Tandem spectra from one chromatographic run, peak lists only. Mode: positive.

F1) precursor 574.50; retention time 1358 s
m/z       I
557.456   100.00
281.248   86.47
521.421   70.17
559.470   58.79
279.232   58.50
563.430   58.20
558.462   50.00
561.482   46.17
317.270   40.67
522.424   38.16

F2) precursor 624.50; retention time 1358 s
m/z       I
613.425   100.00
605.418   62.01
615.443   58.94
607.443   53.56
609.459   51.46
614.431   49.61
617.460   44.14
591.457   43.14
279.230   40.11
573.451   39.65

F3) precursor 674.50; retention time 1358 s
m/z       I
663.452   100.00
664.456   62.11
607.389   53.81
551.327   41.11
495.264   34.18
608.394   24.27
665.458   23.58
552.330   21.45
496.268   16.55
651.459   15.30

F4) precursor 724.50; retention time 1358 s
m/z       I
701.413   100.00
663.457   92.04
664.453   58.11
702.408   56.49
607.391   36.13
184.076   30.32
717.488   27.22
703.426   25.37
703.573   23.57
709.504   18.87

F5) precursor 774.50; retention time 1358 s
m/z       I
758.549   100.00
756.549   96.78
311.295   90.43
761.519   87.16
754.544   77.00
184.073   74.17
759.547   68.41
757.550   63.62
764.520   60.99
755.544   58.89

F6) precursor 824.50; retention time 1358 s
m/z       I
806.557   100.00
355.068   99.86
802.596   77.63
805.533   76.83
371.099   70.72
807.564   64.60
311.291   64.46
806.039   43.74
803.585   37.52
445.117   37.16

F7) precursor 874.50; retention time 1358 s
m/z       I
868.600   100.00
851.253   68.31
852.250   64.45
869.597   49.71
853.248   35.50
355.071   35.30
371.103   27.61
870.595   24.23
871.580   22.40
372.104   22.33

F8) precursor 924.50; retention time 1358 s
m/z       I
912.621   100.00
913.616   45.46
914.622   18.52
916.100   16.20
901.552   13.29
309.277   12.25
909.567   12.02
915.608   11.35
895.588   9.81
903.522   8.72

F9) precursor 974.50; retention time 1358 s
m/z       I
956.652   100.00
957.652   70.31
958.654   28.56
959.635   16.92
309.280   10.58
955.665   8.70
962.609   7.76
963.489   7.75
951.502   7.32
939.649   7.29

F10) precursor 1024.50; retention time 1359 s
m/z       I
1000.680  100.00
1001.693  80.42
1004.712  74.56
1021.629  68.75
1005.739  49.90
1004.159  36.25
309.280   34.57
1018.161  30.30
1013.552  27.20
1004.653  27.15

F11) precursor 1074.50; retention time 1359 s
m/z       I
1069.666  100.00
1070.212  53.71
1071.670  46.00
1061.723  45.78
1065.652  40.77
1050.766  40.48
1056.640  30.44
1062.702  28.17
1070.688  25.54
1061.236  25.44

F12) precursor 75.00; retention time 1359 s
m/z       I
59.048    100.00
60.043    83.94
69.043    50.20
53.039    21.26
70.063    19.76
53.001    17.19
55.053    13.66
67.052    13.40
61.028    11.57
51.023    9.51

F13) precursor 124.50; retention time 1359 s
m/z       I
122.094   100.00
65.037    97.80
109.008   94.43
77.037    92.14
59.048    76.42
91.053    72.80
73.062    72.17
93.056    68.07
79.052    65.92
108.079   55.86

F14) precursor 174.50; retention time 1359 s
m/z       I
158.153   100.00
135.116   45.07
153.127   35.16
69.069    30.91
149.024   23.23
55.053    20.20
93.068    19.59
67.054    19.04
79.053    16.42
102.090   16.26

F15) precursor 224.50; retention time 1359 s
m/z       I
189.165   100.00
207.174   96.39
81.070    58.69
133.101   54.74
205.159   52.59
95.086    51.61
67.054    46.41
119.085   42.97
149.023   41.43
121.100   40.33

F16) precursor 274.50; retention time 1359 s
m/z       I
149.023   100.00
81.070    41.65
95.086    39.89
270.280   35.62
67.054    32.79
263.237   32.08
245.226   25.34
121.101   21.51
135.117   20.89
133.102   18.38

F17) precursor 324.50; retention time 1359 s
m/z       I
281.246   100.00
282.252   54.83
263.234   41.99
317.280   37.84
312.360   37.55
245.225   32.40
95.086    30.05
185.115   27.83
321.261   26.12
313.272   25.88

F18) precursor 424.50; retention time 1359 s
m/z       I
415.348   100.00
403.356   74.80
413.340   65.53
405.365   46.36
389.341   44.75
407.348   34.08
341.305   29.25
419.347   27.25
416.349   26.76
417.341   25.85

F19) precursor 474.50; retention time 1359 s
m/z       I
415.354   100.00
433.366   85.74
469.386   45.17
434.371   44.95
416.359   39.82
431.352   24.84
459.381   22.96
470.393   22.12
457.366   22.09
449.359   19.27

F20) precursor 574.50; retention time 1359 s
m/z       I
557.451   100.00
559.466   59.28
561.478   58.89
281.246   53.86
558.459   48.61
563.426   47.07
521.421   44.97
279.231   40.70
317.269   28.27
550.628   23.46

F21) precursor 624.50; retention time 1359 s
m/z       I
613.425   100.00
615.444   59.67
605.423   57.96
607.445   50.54
591.466   41.82
617.457   41.82
279.232   41.55
573.452   41.36
614.432   41.19
619.474   40.45

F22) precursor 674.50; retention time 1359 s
m/z       I
663.452   100.00
664.456   59.72
607.390   48.58
551.328   35.82
608.394   29.54
495.263   26.03
665.457   22.27
552.332   15.88
496.269   15.87
651.453   11.72

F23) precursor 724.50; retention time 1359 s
m/z       I
701.408   100.00
663.452   87.50
702.407   51.46
664.454   48.10
184.074   28.47
607.391   26.00
703.410   25.73
311.294   24.74
721.499   24.07
708.494   22.46

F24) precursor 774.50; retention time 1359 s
m/z       I
756.553   100.00
758.552   99.46
311.296   98.93
757.554   80.18
759.574   63.67
761.514   59.42
764.529   53.81
184.074   53.22
763.529   52.00
755.538   49.88

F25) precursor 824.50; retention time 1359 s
m/z       I
806.562   100.00
807.565   83.75
355.070   79.10
371.101   79.10
802.585   65.28
803.578   64.46
311.292   64.34
445.114   56.52
805.544   51.54
309.278   49.78

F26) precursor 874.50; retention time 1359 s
m/z       I
868.604   100.00
851.255   61.28
869.595   56.74
852.247   55.13
371.102   30.81
853.248   29.10
355.071   26.78
871.584   24.41
309.278   22.77
372.102   22.46

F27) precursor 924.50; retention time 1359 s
m/z       I
912.622   100.00
913.619   47.05
914.621   18.62
901.514   17.02
309.275   12.99
903.525   11.60
915.590   11.41
896.590   10.35
917.557   9.44
909.588   9.43

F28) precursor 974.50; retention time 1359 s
m/z       I
956.653   100.00
957.655   68.21
958.657   27.64
962.631   16.56
309.282   15.73
960.668   14.60
972.651   12.12
959.642   12.07
961.700   11.57
960.156   9.98

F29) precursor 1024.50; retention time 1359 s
m/z       I
1004.705  100.00
1000.677  64.21
1005.697  53.86
1001.665  44.31
309.275   26.22
1006.718  20.68
1002.665  19.85
1018.684  18.98
1021.627  15.21
1010.196  15.04

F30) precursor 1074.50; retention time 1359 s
m/z       I
1056.709  100.00
1065.635  88.38
1070.675  75.88
1050.754  75.15
1060.652  74.90
1053.677  62.21
1072.768  50.24
1068.603  50.15
1069.274  50.15
1069.686  50.15

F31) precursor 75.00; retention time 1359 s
m/z       I
60.045    100.00
59.050    93.26
69.045    49.29
61.036    24.08
53.003    21.52
70.065    13.93
51.023    11.89
55.056    11.41
53.039    10.82
72.045    10.01

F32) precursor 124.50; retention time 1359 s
m/z       I
122.094   100.00
65.038    84.13
107.072   77.15
109.009   67.97
77.037    65.72
79.053    64.55
93.059    61.91
59.048    58.50
91.053    52.93
106.064   52.73

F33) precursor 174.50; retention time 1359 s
m/z       I
158.155   100.00
135.118   42.92
153.128   38.60
69.071    36.84
93.070    21.90
55.055    20.12
102.092   18.62
149.023   16.65
79.055    16.30
81.071    16.21

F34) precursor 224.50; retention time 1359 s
m/z       I
189.165   100.00
207.176   93.21
81.070    58.25
133.102   55.22
205.159   55.22
95.085    51.03
67.054    48.78
163.149   45.31
149.024   43.14
135.117   40.87

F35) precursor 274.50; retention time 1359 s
m/z       I
149.022   100.00
81.069    46.44
95.084    42.70
263.236   37.01
67.053    34.03
270.279   28.74
245.226   28.47
123.115   20.80
121.100   20.01
135.116   19.68

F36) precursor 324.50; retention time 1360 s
m/z       I
281.247   100.00
282.249   53.22
263.235   50.93
95.084    36.91
81.069    34.50
245.227   32.40
313.269   30.54
299.256   26.12
319.268   25.68
317.276   24.61

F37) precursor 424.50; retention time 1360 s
m/z       I
415.350   100.00
403.355   60.64
413.339   60.30
405.369   43.70
389.341   39.09
407.340   31.57
416.353   28.30
419.349   23.68
414.343   23.33
417.352   22.42

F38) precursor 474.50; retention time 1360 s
m/z       I
415.356   100.00
433.366   87.21
469.388   47.56
416.360   40.33
434.371   34.91
459.381   23.90
431.354   23.73
451.375   22.84
457.366   21.69
470.391   21.20

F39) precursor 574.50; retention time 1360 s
m/z       I
557.454   100.00
281.246   83.25
521.420   64.26
279.231   62.21
559.467   60.94
558.460   55.37
563.425   52.29
561.481   45.58
317.268   42.99
539.436   30.27

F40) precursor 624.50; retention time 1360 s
m/z       I
613.424   100.00
605.423   59.72
615.437   46.78
614.430   45.95
607.438   45.90
617.462   41.14
609.465   35.94
603.413   32.89
619.475   32.84
591.464   28.52

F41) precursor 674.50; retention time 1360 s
m/z       I
663.453   100.00
664.457   62.30
607.390   42.72
551.330   31.64
495.267   27.81
608.394   26.07
665.459   20.30
552.332   15.73
496.270   13.20
651.458   11.22

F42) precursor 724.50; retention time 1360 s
m/z       I
701.409   100.00
663.454   86.04
664.461   61.04
702.416   47.83
703.561   29.98
607.383   29.42
184.073   27.47
705.469   24.22
311.295   23.66
703.414   21.61

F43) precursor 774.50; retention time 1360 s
m/z       I
758.554   100.00
756.551   90.87
311.292   73.73
309.282   53.61
184.072   49.83
757.550   43.87
754.518   43.09
761.519   41.92
760.597   38.38
762.010   37.79

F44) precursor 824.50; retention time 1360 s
m/z       I
806.561   100.00
807.554   77.92
355.069   77.27
805.544   64.66
311.292   54.64
445.118   50.26
309.279   46.71
371.102   45.83
802.581   42.07
806.037   36.07

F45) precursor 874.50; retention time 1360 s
m/z       I
868.608   100.00
851.257   69.09
869.607   57.47
852.252   56.59
853.259   29.44
309.279   28.91
371.106   25.90
356.074   25.54
355.070   23.36
871.583   21.79

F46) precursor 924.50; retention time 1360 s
m/z       I
912.626   100.00
913.624   50.59
309.280   19.68
914.643   19.45
909.595   16.31
915.610   15.89
901.530   12.68
903.538   11.68
902.536   10.94
895.591   10.41

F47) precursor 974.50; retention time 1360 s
m/z       I
956.644   100.00
957.658   47.49
959.628   27.44
958.669   19.69
960.691   17.15
952.132   11.39
309.281   10.02
951.115   9.23
951.639   9.23
960.137   7.75

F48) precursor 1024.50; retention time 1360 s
m/z       I
1004.696  100.00
1005.692  88.62
1000.668  81.01
1001.689  53.66
1006.720  28.47
309.275   20.47
1002.717  19.93
1016.665  19.06
1003.701  18.98
1014.658  15.91

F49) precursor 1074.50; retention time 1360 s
m/z       I
1069.682  100.00
1053.644  74.90
1066.626  58.59
1065.647  55.32
1070.701  44.38
1051.723  33.13
1050.673  32.96
1070.209  22.18
1067.630  22.16
1061.162  22.09

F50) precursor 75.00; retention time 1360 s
m/z       I
59.050    100.00
60.045    87.60
69.046    58.79
61.035    24.71
53.038    19.82
53.003    16.61
70.065    15.53
51.023    15.38
56.049    12.81
58.067    12.26

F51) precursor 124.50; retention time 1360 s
m/z       I
122.095   100.00
65.037    99.80
109.010   79.25
77.038    71.73
108.080   66.85
93.059    62.65
59.049    60.94
107.070   52.05
91.054    50.88
79.055    45.34

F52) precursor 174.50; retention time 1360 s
m/z       I
158.155   100.00
135.117   45.61
69.071    34.89
153.128   29.64
55.054    23.02
149.024   15.98
93.070    15.34
102.093   14.10
57.070    13.67
107.086   12.74

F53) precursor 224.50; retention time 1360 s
m/z       I
189.163   100.00
207.175   99.46
81.070    66.36
133.100   60.21
205.159   53.76
149.022   52.29
95.085    51.76
67.054    48.88
135.116   47.66
119.085   40.62

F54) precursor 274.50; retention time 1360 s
m/z       I
149.023   100.00
95.086    44.46
81.070    39.87
67.054    33.91
270.280   30.52
263.238   26.25
109.101   21.94
245.228   21.89
121.101   18.03
69.070    17.58

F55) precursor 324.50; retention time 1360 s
m/z       I
281.245   100.00
282.248   67.68
263.233   44.17
312.359   37.55
245.225   35.86
317.269   32.57
95.084    28.74
319.267   28.30
264.241   25.44
81.068    22.23

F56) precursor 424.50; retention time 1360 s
m/z       I
415.352   100.00
413.340   73.14
403.356   66.31
389.340   45.73
405.366   44.90
407.344   32.69
416.360   30.40
419.353   27.95
417.348   27.71
387.325   24.91

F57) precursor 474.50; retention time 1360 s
m/z       I
415.357   100.00
433.369   91.80
469.390   44.14
434.373   43.65
416.362   37.77
470.394   21.48
451.378   21.17
457.371   20.74
459.385   20.51
431.357   20.02

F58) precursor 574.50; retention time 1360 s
m/z       I
557.452   100.00
281.246   60.74
559.467   54.49
279.231   47.63
558.457   43.55
563.426   43.33
561.480   40.84
521.419   40.75
317.266   27.66
550.627   24.33

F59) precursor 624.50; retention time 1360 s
m/z       I
613.428   100.00
605.419   56.01
615.448   55.47
614.431   54.54
607.440   49.15
619.469   46.48
617.456   40.48
609.461   37.30
606.428   34.52
573.455   29.52

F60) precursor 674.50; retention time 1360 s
m/z       I
663.456   100.00
664.458   64.65
607.393   45.41
551.330   34.55
495.268   31.52
608.396   20.69
665.463   20.69
496.272   19.47
552.333   13.51
651.458   10.53

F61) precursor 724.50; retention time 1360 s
m/z       I
663.451   100.00
701.410   75.59
664.455   51.03
702.410   42.19
607.386   29.93
703.423   21.51
184.073   19.64
703.566   17.99
717.490   17.64
722.518   16.44

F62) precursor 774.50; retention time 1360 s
m/z       I
758.564   100.00
311.293   90.97
756.547   75.44
757.550   63.87
761.516   63.38
762.529   63.13
184.071   61.82
759.564   58.64
767.565   51.81
309.277   50.78

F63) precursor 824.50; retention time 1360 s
m/z       I
355.066   100.00
807.552   98.58
802.590   97.15
806.564   83.30
371.101   80.24
805.540   77.92
311.291   75.24
808.550   45.63
815.219   41.94
309.279   41.60

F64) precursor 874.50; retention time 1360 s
m/z       I
868.596   100.00
851.246   63.92
852.245   52.00
869.594   46.00
853.247   31.18
355.068   28.37
356.068   19.25
371.104   17.58
871.576   15.38
309.278   15.04

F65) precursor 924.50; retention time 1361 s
m/z       I
912.626   100.00
913.624   61.04
309.281   21.22
915.635   21.11
914.622   19.36
909.574   17.46
904.580   15.23
901.515   13.02
311.299   12.35
916.638   12.01

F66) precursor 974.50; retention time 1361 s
m/z       I
956.649   100.00
957.656   54.05
960.678   53.76
961.682   34.77
958.651   24.66
309.278   20.89
960.117   18.92
951.115   17.77
959.643   10.52
951.667   9.92

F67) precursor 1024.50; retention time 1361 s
m/z       I
1004.704  100.00
1005.715  60.35
1001.674  28.10
1002.699  22.64
1000.680  18.90
1018.165  11.87
309.283   10.80
1006.738  9.21
1003.667  8.73
1006.683  8.65

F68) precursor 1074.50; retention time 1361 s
m/z       I
1051.672  100.00
1065.251  69.68
1062.203  54.10
1070.674  46.56
1055.648  38.53
1050.745  38.45
1072.176  31.08
1069.625  31.03
1070.161  31.03
1062.749  23.19

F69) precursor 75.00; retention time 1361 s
m/z       I
60.043    100.00
59.048    97.07
69.043    67.92
70.063    31.37
53.037    21.50
61.037    21.50
53.001    18.90
51.023    11.40
50.016    10.38
52.031    10.17

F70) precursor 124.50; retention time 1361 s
m/z       I
109.011   100.00
65.039    97.75
77.040    88.38
122.098   85.99
73.065    66.16
93.058    61.77
91.055    59.33
59.049    59.03
108.082   56.84
79.055    49.27

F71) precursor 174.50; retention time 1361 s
m/z       I
158.155   100.00
135.117   39.04
69.071    36.47
153.129   35.25
55.055    26.20
93.070    21.90
149.025   18.75
102.091   17.54
67.054    17.05
107.086   16.27

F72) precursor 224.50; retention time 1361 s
m/z       I
207.173   100.00
189.161   97.36
81.068    78.86
95.084    67.82
133.100   60.06
205.158   55.71
121.099   53.03
67.053    52.78
93.068    49.71
149.021   48.73

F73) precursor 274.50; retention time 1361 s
m/z       I
149.023   100.00
81.070    38.18
95.085    36.50
67.054    29.54
270.278   28.64
263.235   25.27
245.227   19.45
109.101   17.57
69.069    15.82
57.070    15.71

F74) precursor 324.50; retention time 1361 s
m/z       I
281.249   100.00
263.238   54.15
282.250   48.49
245.229   37.40
312.361   30.22
95.086    30.03
313.271   28.15
81.070    27.20
264.243   24.23
309.281   23.40

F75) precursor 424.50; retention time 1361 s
m/z       I
415.350   100.00
403.356   55.47
413.340   49.51
405.367   48.17
389.339   35.57
407.350   32.84
341.306   24.32
414.346   23.79
416.352   23.36
419.350   22.07

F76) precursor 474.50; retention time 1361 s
m/z       I
415.354   100.00
433.364   89.21
469.386   43.73
434.370   43.36
416.359   38.50
470.391   21.66
451.375   18.82
431.353   17.85
397.345   17.59
459.383   15.72

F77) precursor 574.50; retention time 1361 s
m/z       I
557.454   100.00
559.467   58.30
563.428   47.41
561.480   44.51
558.457   41.82
279.231   38.38
281.246   32.64
560.472   24.23
521.423   22.57
549.451   21.52

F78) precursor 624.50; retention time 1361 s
m/z       I
613.426   100.00
605.425   58.94
615.443   50.73
607.441   49.83
614.434   43.90
609.462   43.60
603.441   38.84
617.462   32.52
591.461   31.27
619.477   31.01

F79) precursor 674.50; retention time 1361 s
m/z       I
663.450   100.00
664.455   57.71
607.389   47.00
551.328   34.28
495.264   30.49
608.392   21.45
665.458   20.41
552.331   17.97
496.270   16.48
651.455   11.58

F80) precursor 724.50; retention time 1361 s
m/z       I
663.454   100.00
701.412   97.02
664.456   57.42
702.410   48.58
719.508   24.71
607.392   24.67
703.414   23.93
708.498   22.45
665.463   19.82
709.508   18.10

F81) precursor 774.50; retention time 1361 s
m/z       I
763.519   100.00
311.294   94.29
761.525   94.24
758.568   84.62
759.575   73.05
309.276   63.62
756.547   54.39
757.458   52.98
184.074   49.22
766.700   45.73

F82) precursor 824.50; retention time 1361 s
m/z       I
806.558   100.00
807.551   81.10
311.293   70.01
355.071   70.01
805.550   69.41
371.103   59.52
802.595   56.29
815.224   42.23
309.280   39.83
801.484   38.57

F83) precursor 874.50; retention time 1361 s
m/z       I
868.599   100.00
851.255   91.46
852.259   85.74
869.601   66.21
371.101   42.90
853.256   42.70
355.073   39.92
871.590   27.08
309.279   25.83
851.564   24.51

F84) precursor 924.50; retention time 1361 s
m/z       I
912.609   100.00
913.626   45.46
914.621   27.88
309.275   19.18
901.515   17.81
917.575   10.30
916.621   9.58
916.678   9.57
903.505   9.44
918.606   9.16

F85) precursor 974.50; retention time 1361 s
m/z       I
956.647   100.00
960.681   79.88
961.676   52.54
957.647   31.93
959.632   29.15
309.275   21.23
960.126   19.47
950.656   18.75
958.676   12.40
970.331   8.69

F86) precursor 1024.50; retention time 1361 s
m/z       I
1004.713  100.00
1005.721  48.32
1006.706  28.86
309.278   15.95
1001.671  14.81
1005.595  13.24
1000.676  13.18
1014.137  11.73
1018.180  10.96
1000.631  10.85

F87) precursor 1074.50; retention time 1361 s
m/z       I
1069.700  100.00
1050.698  78.32
1069.666  41.09
1065.630  34.03
1055.695  33.89
1072.686  27.32
1066.663  27.25
1062.341  27.20
1063.474  27.20
1060.372  27.17

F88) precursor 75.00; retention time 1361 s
m/z       I
60.043    100.00
59.049    96.04
69.044    53.12
61.039    30.32
70.066    26.46
53.037    24.37
65.036    17.32
73.065    16.35
55.053    12.85
51.023    12.36

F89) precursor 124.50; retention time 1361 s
m/z       I
122.096   100.00
65.039    95.46
109.012   84.13
77.040    83.50
59.050    77.69
93.059    57.37
108.080   56.59
91.055    50.93
79.053    49.76
72.081    44.38

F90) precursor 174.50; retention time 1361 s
m/z       I
158.154   100.00
135.115   37.94
69.069    31.67
153.126   27.51
149.023   22.40
55.054    20.84
102.091   17.74
93.069    17.47
159.157   16.48
107.084   16.02

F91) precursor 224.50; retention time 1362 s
m/z       I
189.164   100.00
207.174   94.43
81.070    64.36
67.054    62.50
95.086    59.96
93.071    52.10
205.158   50.39
133.100   48.83
149.023   48.02
135.117   44.90

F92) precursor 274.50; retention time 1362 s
m/z       I
149.024   100.00
81.070    42.14
95.085    40.67
263.237   35.91
67.054    31.25
270.280   31.01
245.226   23.84
121.101   19.40
109.101   17.61
135.117   17.59

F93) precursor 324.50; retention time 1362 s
m/z       I
281.248   100.00
282.253   57.37
263.239   55.37
313.270   33.03
95.087    29.79
312.360   29.39
245.228   28.71
319.272   28.64
81.071    25.81
57.070    25.12

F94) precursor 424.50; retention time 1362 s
m/z       I
415.356   100.00
413.342   65.09
403.359   62.65
405.372   51.76
389.344   45.58
407.352   37.94
419.350   27.54
416.360   26.86
417.356   25.95
414.346   25.42

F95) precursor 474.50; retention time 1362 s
m/z       I
415.359   100.00
433.370   73.83
434.376   69.34
416.365   46.53
469.390   37.16
435.381   23.33
470.397   21.01
451.379   16.72
397.349   15.84
467.379   14.58

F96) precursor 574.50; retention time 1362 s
m/z       I
557.458   100.00
559.473   57.57
561.485   55.03
563.430   48.51
279.235   46.95
558.462   43.87
281.250   40.92
521.425   29.74
549.454   29.05
560.478   24.99

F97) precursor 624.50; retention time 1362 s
m/z       I
613.424   100.00
605.422   61.43
607.436   54.00
615.443   51.17
614.429   40.50
617.458   34.89
609.461   32.06
279.233   30.47
606.423   29.96
575.466   28.20

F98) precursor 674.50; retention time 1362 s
m/z       I
663.449   100.00
664.453   56.30
607.388   47.80
551.326   34.72
495.264   30.74
608.391   24.46
552.331   19.49
665.457   16.82
496.267   13.83
651.454   11.53

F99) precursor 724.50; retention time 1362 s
m/z       I
663.450   100.00
701.409   89.65
664.458   53.47
702.407   35.74
607.392   24.58
709.497   20.98
551.329   19.57
311.292   18.97
184.071   18.76
703.405   15.89

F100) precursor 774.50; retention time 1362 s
m/z       I
761.522   100.00
311.299   96.04
758.563   91.65
763.524   87.79
309.282   87.16
756.541   70.41
757.461   67.58
758.225   55.52
759.568   52.73
760.588   51.76

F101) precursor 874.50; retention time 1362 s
m/z       I
868.600   100.00
852.249   82.32
851.248   64.60
853.251   51.32
869.596   44.34
854.252   36.16
371.103   31.10
355.070   29.83
851.565   28.34
372.103   24.01

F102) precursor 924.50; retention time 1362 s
m/z       I
912.627   100.00
913.625   46.24
914.624   21.03
916.642   21.02
309.277   20.45
909.579   18.33
915.607   17.32
901.536   16.19
917.649   14.70
920.679   14.65

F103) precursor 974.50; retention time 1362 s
m/z       I
960.676   100.00
956.652   68.36
961.678   38.16
957.649   29.30
962.681   25.59
309.282   24.40
963.706   15.14
958.650   11.95
959.617   10.83
970.591   9.86

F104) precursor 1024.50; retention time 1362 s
m/z       I
1004.704  100.00
1005.696  41.67
1000.676  40.60
1006.695  32.67
1003.651  21.81
1017.648  18.09
1018.558  18.09
1007.035  17.99
309.279   15.92
1001.652  13.90

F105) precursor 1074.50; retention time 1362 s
m/z       I
1062.221  100.00
1071.433  79.69
1066.672  79.54
1056.654  79.15
1050.760  59.38
1071.650  53.12
1062.626  52.93
1054.328  52.69
1070.668  46.63
1068.652  39.79

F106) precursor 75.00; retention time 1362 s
m/z       I
59.051    100.00
60.045    64.79
69.045    27.44
61.041    22.08
70.064    19.76
53.039    19.37
72.079    12.43
65.038    8.86
67.054    8.69
55.057    5.94

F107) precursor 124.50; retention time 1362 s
m/z       I
122.093   100.00
108.078   83.54
109.008   77.64
59.048    75.10
65.038    70.56
77.037    61.52
73.064    61.38
121.027   57.81
93.057    53.08
107.071   51.07

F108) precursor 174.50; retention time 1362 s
m/z       I
158.152   100.00
135.115   30.54
153.126   26.25
69.068    22.33
149.021   20.34
93.067    20.23
102.090   16.35
55.053    16.13
159.155   14.89
57.069    13.67

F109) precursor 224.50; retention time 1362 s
m/z       I
189.163   100.00
207.173   94.92
81.070    83.35
67.054    78.08
95.085    77.93
149.024   75.29
205.159   69.43
163.147   58.69
133.101   58.30
93.070    55.03

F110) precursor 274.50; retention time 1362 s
m/z       I
149.024   100.00
81.070    29.54
95.086    28.37
270.282   27.49
67.055    23.51
263.239   21.31
245.229   17.94
109.102   12.94
135.118   12.92
69.071    12.87

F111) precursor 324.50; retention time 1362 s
m/z       I
281.251   100.00
263.237   44.43
282.254   42.43
313.274   33.86
245.228   31.74
81.070    28.05
95.086    25.00
319.279   24.99
312.365   24.68
299.257   24.34

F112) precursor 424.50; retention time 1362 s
m/z       I
415.354   100.00
413.342   54.88
403.355   48.27
405.369   40.31
389.341   34.99
407.346   32.62
416.359   30.18
419.348   23.17
401.340   22.68
417.349   21.90

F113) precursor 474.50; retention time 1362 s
m/z       I
415.358   100.00
433.369   79.93
434.376   74.02
416.365   47.49
469.391   42.65
470.395   24.05
451.382   18.05
467.379   17.27
397.350   17.25
431.356   14.21

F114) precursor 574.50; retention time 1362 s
m/z       I
557.457   100.00
559.470   59.08
561.486   51.66
558.463   45.04
563.430   44.26
279.234   43.16
281.249   40.31
549.454   31.35
521.425   28.59
317.270   25.22

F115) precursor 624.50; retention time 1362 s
m/z       I
613.428   100.00
605.422   87.60
607.434   61.57
615.446   60.45
619.474   49.39
614.435   46.97
617.466   43.97
609.463   43.07
606.428   40.72
608.446   36.21

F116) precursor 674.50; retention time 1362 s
m/z       I
663.450   100.00
664.455   56.54
607.388   44.90
551.325   36.79
495.263   28.25
608.390   25.56
665.454   19.27
496.266   14.98
552.330   14.43
651.451   10.26

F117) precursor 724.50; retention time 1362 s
m/z       I
663.452   100.00
701.405   95.65
664.450   55.27
702.407   46.07
607.389   26.95
714.529   26.88
703.421   23.51
709.507   21.52
184.070   21.15
311.293   20.39

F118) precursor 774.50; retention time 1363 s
m/z       I
311.297   100.00
758.568   97.27
759.557   93.60
763.520   76.86
761.511   59.67
309.279   58.98
762.516   55.86
758.239   53.17
764.545   52.15
753.513   50.24

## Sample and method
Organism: Homo sapiens
Acquired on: TripleTOF 5600+
Study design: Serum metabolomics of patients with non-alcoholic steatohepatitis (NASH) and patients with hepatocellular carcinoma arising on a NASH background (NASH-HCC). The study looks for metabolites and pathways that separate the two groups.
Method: SWATH positive mode
Material: serum
Clinical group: NASH with hepatocellular carcinoma
Project: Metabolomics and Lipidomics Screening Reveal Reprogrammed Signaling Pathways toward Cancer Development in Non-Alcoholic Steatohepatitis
